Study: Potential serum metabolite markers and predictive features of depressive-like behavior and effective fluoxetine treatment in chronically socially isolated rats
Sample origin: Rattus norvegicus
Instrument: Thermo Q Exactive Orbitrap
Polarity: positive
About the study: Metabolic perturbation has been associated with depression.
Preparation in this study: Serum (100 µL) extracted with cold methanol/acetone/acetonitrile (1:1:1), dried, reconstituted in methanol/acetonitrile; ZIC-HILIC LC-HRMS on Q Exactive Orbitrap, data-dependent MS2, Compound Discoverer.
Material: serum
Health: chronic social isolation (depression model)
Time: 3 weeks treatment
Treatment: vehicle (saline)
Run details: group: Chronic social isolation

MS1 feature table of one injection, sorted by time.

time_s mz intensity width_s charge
336 215.1023 5.1e5 20 1
336 329.1270 4.2e5 27 1
336 84.0806 3.1e5 129 -
336 585.2694 3.0e5 17 1
336 173.0919 2.1e5 20 -
336 180.0652 1.9e5 17 -
336 128.0704 1.7e5 23 -
336 208.0639 1.7e5 30 -
336 127.0864 1.5e5 20 -
336 484.4352 1.4e5 13 -
336 294.1266 1.3e5 13 -
336 278.2319 1.2e5 13 -
336 257.1125 5.9e4 43 -
336 206.0843 5.8e4 47 -
336 320.0349 5.8e4 13 -
336 182.0479 5.5e4 13 -
336 604.2735 5.0e4 13 -
336 100.0721 4.6e4 23 -
336 290.2319 3.9e4 17 -
336 172.0424 3.9e4 27 -
336 258.1065 3.2e4 27 -
336 544.3093 2.8e4 13 -
336 100.0787 2.6e4 43 -
336 290.1227 2.6e4 46 -
336 105.0445 2.4e4 93 -
336 465.2848 2.3e4 27 -
336 113.0595 2.0e4 23 -
336 95.0564 1.9e4 50 -
339 163.0861 1.5e6 13 -
339 162.0547 8.3e5 20 1
339 88.0391 6.5e5 86 -
339 126.0218 7.0e4 17 -
339 263.9933 5.4e4 13 -
339 342.2632 4.5e4 20 -
339 556.3290 3.0e4 13 -
339 178.1223 2.5e4 46 -
343 454.3886 2.6e5 13 1
343 456.4039 1.7e5 17 -
343 250.0376 7.7e4 20 -
343 184.0366 6.6e4 17 -
343 280.0479 6.1e4 17 -
343 538.2803 4.1e4 17 -
343 332.1128 4.0e4 13 -
343 416.1096 3.9e4 20 -
343 126.0547 3.4e4 13 -
343 263.0870 3.3e4 33 -
346 210.0757 9.9e5 17 1
346 182.1536 9.3e5 13 1
346 60.0446 7.9e5 76 -
346 301.1711 7.7e5 17 -
346 84.0573 6.9e5 33 -
346 187.0862 5.6e5 13 -
346 90.0548 5.4e5 320 -
346 233.1127 5.3e5 17 1
346 533.3245 5.0e5 17 1
346 452.3724 4.7e5 13 -
346 123.0914 4.3e5 13 -
346 108.0680 3.8e5 212 -
346 111.0915 3.7e5 17 -
346 98.0599 3.7e5 175 -
346 147.0631 3.2e5 13 -
346 200.1642 2.9e5 33 1
346 366.3357 2.9e5 13 1
346 370.3669 2.7e5 13 -
346 310.1303 2.4e5 17 1
346 195.1224 1.9e5 86 -
346 480.2763 1.5e5 13 1
346 442.3883 1.5e5 13 -
346 246.2058 1.5e5 13 -
346 450.3574 1.4e5 17 1
346 134.0268 1.2e5 13 -
346 516.2982 1.0e5 17 -
346 152.1067 9.9e4 13 -
346 446.3245 9.2e4 17 -
346 151.0963 7.2e4 27 -
346 334.2945 5.5e4 10 -
346 162.0911 5.5e4 13 -
346 100.1118 5.0e4 120 -
346 498.2869 5.0e4 13 -
346 267.1711 5.0e4 99 -
346 209.1379 4.7e4 53 -
346 71.0127 4.5e4 166 -
346 294.2265 4.0e4 13 -
346 251.1847 3.9e4 50 -
346 61.0414 3.8e4 17 -
346 196.1328 3.6e4 60 -
346 100.0789 3.4e4 20 -
346 175.0710 3.1e4 13 -
346 114.0548 3.1e4 27 -
346 87.0997 2.8e4 27 -
346 292.1198 2.7e4 17 -
346 420.3314 2.7e4 27 -
346 207.1125 2.3e4 27 -
346 80.0368 2.2e4 27 -
346 189.0462 2.0e4 17 -
346 61.0283 1.7e4 30 -
349 191.0771 8.3e5 13 -
349 213.0590 4.1e5 13 -
349 120.0806 4.0e5 30 1
349 338.1654 3.4e5 13 -
